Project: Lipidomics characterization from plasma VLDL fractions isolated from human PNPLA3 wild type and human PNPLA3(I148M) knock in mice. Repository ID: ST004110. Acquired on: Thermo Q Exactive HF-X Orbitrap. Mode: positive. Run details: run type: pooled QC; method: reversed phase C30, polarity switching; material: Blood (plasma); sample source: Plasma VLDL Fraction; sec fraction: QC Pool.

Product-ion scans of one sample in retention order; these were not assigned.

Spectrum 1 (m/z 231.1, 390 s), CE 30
strong (>30%): 221.3
medium (5-30%): 58.2 62.9 63.2 63.3 65.4 74.0 91.7 102.3 104.2 112.3 141.6 173.9 185.0

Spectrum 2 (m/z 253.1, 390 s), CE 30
strong (>30%): 222.1 222.1
medium (5-30%): 54.5 80.4 91.1 96.4 108.2 117.9 139.8 157.1 157.6 174.6 183.2 210.8

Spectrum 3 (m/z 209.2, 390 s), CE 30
strong (>30%): 50.1 50.8 56.3 56.3 56.9 58.5 58.7 64.7 65.9 68.6 70.3 74.7 75.1 78.0 80.9 81.7 96.9 107.9 115.3 158.5 160.9 166.1

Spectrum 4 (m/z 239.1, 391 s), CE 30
strong (>30%): 50.5 54.4 59.6 62.5 65.1 65.1 65.2 65.5 76.9 80.3 83.9 127.8 151.9 168.5 195.8 225.6

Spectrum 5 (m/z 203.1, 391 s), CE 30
strong (>30%): 50.5 60.6 62.5 64.9 65.0 67.7 76.9 77.0 81.9 84.0 102.3 104.7 152.3

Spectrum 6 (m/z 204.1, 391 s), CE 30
strong (>30%): 52.9 61.1 63.2 65.7 65.7 65.7 68.4 72.1 84.9 92.3 93.2 116.9 126.8 134.2 137.4 151.4

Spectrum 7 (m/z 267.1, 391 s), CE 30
strong (>30%): 222.4
medium (5-30%): 65.3 65.3 65.4 73.8 77.2 78.0 84.4 92.6 102.1 103.9 154.0 160.0 177.1 229.3

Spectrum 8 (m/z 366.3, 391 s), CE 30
strong (>30%): 222.0
medium (5-30%): 60.3 62.5 62.7 65.4 68.1 68.1 71.0 75.4 82.6 83.0 84.8 90.8 91.6 120.4 121.8 123.7 128.8 186.5 301.5

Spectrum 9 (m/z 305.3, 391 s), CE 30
strong (>30%): 60.9 68.8 77.1 80.5 81.7 84.3 93.5 116.3 121.4 124.2 127.9 176.1 225.0 250.8 278.2 301.5

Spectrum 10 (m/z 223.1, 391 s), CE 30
strong (>30%): 50.3 52.3 53.8 54.4 56.5 57.1 57.4 57.6 60.9 63.4 63.4 68.6 74.5 76.2 104.9 108.4 119.8 199.1 209.8

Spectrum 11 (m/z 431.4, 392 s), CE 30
strong (>30%): 220.9 301.5
medium (5-30%): 52.7 56.7 62.9 62.9 63.0 65.5 68.1 68.2 71.0 71.0 79.2 88.5 104.1 114.3 140.0 156.3 163.8 317.5 356.2 389.3

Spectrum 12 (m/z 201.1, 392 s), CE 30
strong (>30%): 55.8 62.4 65.3 68.1 69.1 70.8 70.9 73.9 79.4 84.3 88.4 100.3 102.0 113.1 131.2 147.5 153.6 178.1

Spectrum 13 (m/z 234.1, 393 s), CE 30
strong (>30%): 58.7 59.5 61.0 67.2 70.3 73.9 79.1 79.2 84.5 85.1 88.6 101.5 115.3 163.4 184.5 224.7 225.1

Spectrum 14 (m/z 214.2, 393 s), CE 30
strong (>30%): 51.8 70.8 70.8 72.6 88.6 104.5 110.7 114.7 115.8 121.2 129.4 140.2 162.3

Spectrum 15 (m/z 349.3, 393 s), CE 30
strong (>30%): 58.3 60.1 60.3 109.4 109.9 111.4 132.0 134.1 223.7 225.6 247.5 290.6 301.5 346.2

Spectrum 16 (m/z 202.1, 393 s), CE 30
strong (>30%): 51.2 60.9 63.3 71.9 72.7 73.8 84.4 86.8 96.3 145.0 163.9

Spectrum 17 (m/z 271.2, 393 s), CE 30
strong (>30%): 57.0 62.9 68.0 80.5 141.5 179.5 224.9 225.0

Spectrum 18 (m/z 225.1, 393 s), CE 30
strong (>30%): 222.0
medium (5-30%): 58.7 71.0 81.7 88.6 95.9 100.3 101.1 104.1 108.4 124.8 126.4 152.7

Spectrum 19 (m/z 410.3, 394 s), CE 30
strong (>30%): 220.8
medium (5-30%): 52.7 62.5 63.0 65.3 65.4 65.5 68.2 71.0 73.8 77.2 77.3 83.0 95.5 135.4 169.0 207.7 251.9 301.5 301.5 317.0 340.2

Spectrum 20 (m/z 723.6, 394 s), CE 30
strong (>30%): 56.9 60.4 78.2 88.8 184.5 185.4 224.4 248.0 709.8
medium (5-30%): 50.7 63.7 65.3 84.9 93.4 109.7 164.8 212.6

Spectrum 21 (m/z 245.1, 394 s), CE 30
strong (>30%): 65.2 68.0 70.1 77.2 80.0 105.4 137.7 146.8 149.5 150.3 178.2 183.4 203.1 216.3 223.8 223.8 226.4

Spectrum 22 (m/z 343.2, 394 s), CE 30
strong (>30%): 52.5 55.9 62.8 67.5 67.5 70.7 70.9 84.3 126.0 136.4 148.3 159.1 167.5 183.9 189.5 192.6 193.5 225.4 234.9 236.4 304.7 315.5

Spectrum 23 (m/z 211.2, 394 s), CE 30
strong (>30%): 51.1 53.3 53.8 55.7 63.2 63.3 68.6 70.3 71.5 77.1 86.1 95.4 98.7 101.6 109.8 110.4 120.1 127.6 145.0

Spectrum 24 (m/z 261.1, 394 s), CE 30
strong (>30%): 222.6
medium (5-30%): 51.8 55.0 61.0 62.8 62.8 62.9 65.3 65.4 66.7 70.2 70.9 73.9 88.4 90.8 93.2 118.6 222.6

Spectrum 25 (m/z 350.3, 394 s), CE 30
strong (>30%): 58.1 60.2 62.8 68.0 73.9 81.7 83.1 98.2 100.5 105.2 106.9 112.3 119.3 125.6 134.2 169.1 224.9 224.9 259.8 323.1

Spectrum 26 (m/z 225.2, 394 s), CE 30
strong (>30%): 62.8 65.3 68.1 70.8 80.7 132.0 140.3 168.5 222.4 222.4
medium (5-30%): 57.0 57.5 60.4 62.8 64.9 68.1 72.0 73.9 73.9 74.0 150.3 199.2

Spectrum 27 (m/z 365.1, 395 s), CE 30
strong (>30%): 62.6 62.7 65.2 68.0 74.4 77.0 96.9 99.7 124.5 176.1 212.7 215.0 215.2 226.4 226.9 275.4 294.9 301.5 301.5 310.6 317.1 330.9

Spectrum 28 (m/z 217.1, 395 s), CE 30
strong (>30%): 50.8 51.3 53.2 60.5 62.9 65.4 68.1 69.8 83.0 92.6 97.1 100.1 103.0 143.0 175.0 184.2

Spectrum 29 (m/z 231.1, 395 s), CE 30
strong (>30%): 221.5
medium (5-30%): 52.7 52.9 58.6 66.3 68.1 74.0 96.1 98.2 113.2 126.8 219.5

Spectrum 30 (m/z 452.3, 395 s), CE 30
strong (>30%): 221.6 301.5
medium (5-30%): 50.8 58.9 63.3 65.9 65.9 68.7 71.6 78.7 97.0 98.5 100.4 103.1 183.0 195.2 221.6 221.6 240.4 255.8 384.7 406.7

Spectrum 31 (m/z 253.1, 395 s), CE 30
strong (>30%): 221.3
medium (5-30%): 54.0 68.2 68.2 73.5 77.4 88.5 97.4 112.9 131.1 132.6 148.9 149.6 175.8 186.3 199.6 205.7 219.6

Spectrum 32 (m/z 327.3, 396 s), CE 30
strong (>30%): 63.4 71.9 77.8 85.2 108.2 222.9 222.9 269.4 280.5

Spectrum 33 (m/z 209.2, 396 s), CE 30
strong (>30%): 54.3 60.9 61.0 61.8 69.2 77.0 85.0 92.6 93.4 95.2 110.1 119.0 122.5 167.1 184.0 205.1

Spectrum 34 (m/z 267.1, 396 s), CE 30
strong (>30%): 56.1 60.5 62.9 65.4 73.8 74.0 74.0 77.3 86.9 89.0 91.3 94.0 97.1 126.4 142.6 185.3 221.3 224.6 245.8 246.0

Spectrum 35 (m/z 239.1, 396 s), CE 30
strong (>30%): 221.9
medium (5-30%): 58.3 60.5 62.5 62.7 62.8 62.9 65.3 74.1 77.1 77.3 80.7 97.7 134.9 166.3 174.6 206.1

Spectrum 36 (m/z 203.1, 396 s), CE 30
strong (>30%): 51.5 53.8 55.1 56.5 68.0 68.1 68.2 70.9 77.0 85.6 106.6 108.6 109.4 126.2 148.1 156.4 161.0 161.5 173.5 176.6 188.0 189.5

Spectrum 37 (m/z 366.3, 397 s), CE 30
strong (>30%): 223.3
medium (5-30%): 56.1 62.8 70.1 71.5 80.6 81.0 87.8 88.6 90.2 91.1 93.8 109.3 156.1 166.0 179.9 205.0 205.9 230.9 239.8 275.7 330.1

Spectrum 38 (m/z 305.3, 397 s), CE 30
strong (>30%): 222.0 301.5
medium (5-30%): 54.0 58.5 62.8 62.9 62.9 65.4 65.4 76.6 77.3 84.5 92.7 115.9 230.6 279.8 282.7 288.5 301.5 303.3

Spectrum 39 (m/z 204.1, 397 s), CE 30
strong (>30%): 50.3 53.9 58.4 58.6 63.4 65.9 68.6 68.6 71.4 80.6 85.3 103.2 114.5 116.7 148.1 171.5 178.2

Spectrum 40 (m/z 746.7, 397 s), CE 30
strong (>30%): 85.7 142.4 178.0 301.5 390.6 453.5
medium (5-30%): 56.5 59.7 60.9 63.2 63.3 65.9 66.4 69.4 71.4 74.6 75.5 79.2 126.1 177.4 275.0

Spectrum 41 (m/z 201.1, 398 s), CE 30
strong (>30%): 62.8 63.9 65.1 65.3 66.7 73.8 73.9 76.9 84.2 88.4 150.0 175.1

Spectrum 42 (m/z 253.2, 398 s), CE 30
strong (>30%): 52.4 63.4 64.5 85.2 90.8 93.4 129.3 132.9 141.8 168.6 171.5 178.9 180.2 216.0 224.2 224.2 225.1

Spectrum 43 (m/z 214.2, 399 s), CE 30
strong (>30%): 52.6 58.5 62.9 63.0 65.4 68.1 68.2 74.2 83.1 84.9 151.5 160.1 184.8 212.2

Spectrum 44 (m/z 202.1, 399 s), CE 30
strong (>30%): 52.1 55.1 59.1 61.9 62.7 62.7 62.8 65.2 65.3 65.3 65.3 68.0 68.0 104.1 148.3

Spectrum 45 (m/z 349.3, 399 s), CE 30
strong (>30%): 66.0 124.5 151.5 222.6 222.6
medium (5-30%): 57.8 60.2 68.5 73.2 81.3 89.6 100.9 139.2 141.0 142.3 142.9 158.0 205.7 220.1

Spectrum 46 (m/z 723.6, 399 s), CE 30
strong (>30%): 50.4 50.7 62.8 65.3 68.1 84.5 84.7 84.9 91.1 102.1 121.4 126.9 153.0 223.9 223.9 224.0 301.5 377.9 500.1 542.2 631.3 631.5

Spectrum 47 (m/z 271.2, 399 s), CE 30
strong (>30%): 57.7 60.0 60.7 62.8 63.0 77.2 77.2 84.3 88.3 113.4 120.3 131.1 131.1 133.8 155.9 169.4 209.2 211.9 224.9 230.1 262.3 268.7

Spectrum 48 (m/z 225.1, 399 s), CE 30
strong (>30%): 222.0
medium (5-30%): 51.2 53.3 53.9 62.8 62.8 62.8 62.8 64.9 68.0 68.0 73.7 80.7 97.1 120.3 134.6 135.7

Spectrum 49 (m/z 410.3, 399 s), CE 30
strong (>30%): 68.0 71.2 124.5 221.8 221.8 301.5
medium (5-30%): 50.4 57.5 62.8 62.8 65.3 66.9 91.9 93.8 96.2 106.8 112.3 141.2 160.1 182.5 199.6 284.2

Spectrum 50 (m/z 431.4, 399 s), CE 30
strong (>30%): 221.7 221.8
medium (5-30%): 68.7 68.7 68.7 71.0 71.6 80.9 83.4 130.7 131.7 136.6 149.1 165.4 210.3

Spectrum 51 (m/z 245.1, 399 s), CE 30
strong (>30%): 65.5 71.1 115.3 224.1
medium (5-30%): 50.2 51.5 62.8 80.7 98.2 113.6 129.6 134.0 145.3 228.7

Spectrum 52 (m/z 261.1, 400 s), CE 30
strong (>30%): 56.1 59.8 59.8 59.9 65.3 66.7 70.9 74.0 74.2 77.2 86.8 121.1 126.9 139.5 169.6 169.6 170.5 193.4 207.8 223.8 225.6 238.1

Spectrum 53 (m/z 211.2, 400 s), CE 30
strong (>30%): 56.7 65.0 66.2 88.1 99.6 113.1 119.2 127.0 128.1 144.0 150.5

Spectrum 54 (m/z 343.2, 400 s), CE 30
strong (>30%): 222.7
medium (5-30%): 56.7 65.0 68.7 75.0 77.9 102.1 103.1 107.8 113.9 133.1 165.9

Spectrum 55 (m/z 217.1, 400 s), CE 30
strong (>30%): 52.8 54.1 60.3 61.7 62.8 62.9 62.9 65.4 70.9 79.2 80.6 100.8 119.6 186.5 200.2

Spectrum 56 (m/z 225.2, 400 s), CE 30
strong (>30%): 222.6
medium (5-30%): 62.4 65.2 68.1 82.8 84.5 120.5 122.6 129.0 203.7

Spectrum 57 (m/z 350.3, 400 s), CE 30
strong (>30%): 53.1 58.0 62.6 62.8 62.9 67.8 67.9 68.0 79.5 105.6 135.4 168.2 170.2 196.2 201.4 293.0 295.0 301.5

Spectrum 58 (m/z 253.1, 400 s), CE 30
strong (>30%): 62.6 63.7 65.1 65.1 67.7 67.8 77.0 93.2 93.2 107.0 112.5 121.3 125.3 132.4 155.6 165.0 170.7 174.6 201.1 224.8

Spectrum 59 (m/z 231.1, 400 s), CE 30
strong (>30%): 57.9 62.5 65.0 65.1 66.8 67.7 70.5 76.8 76.8 77.8 80.2 80.3 106.8 106.9 121.7 122.3 175.3 186.3 216.6 226.5

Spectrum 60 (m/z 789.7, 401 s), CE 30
strong (>30%): 68.4 68.4 82.7 85.6 88.8 104.7 128.4 151.8 225.1 257.4 258.4 301.5 728.5
medium (5-30%): 67.0 75.8 115.5 150.5 153.0
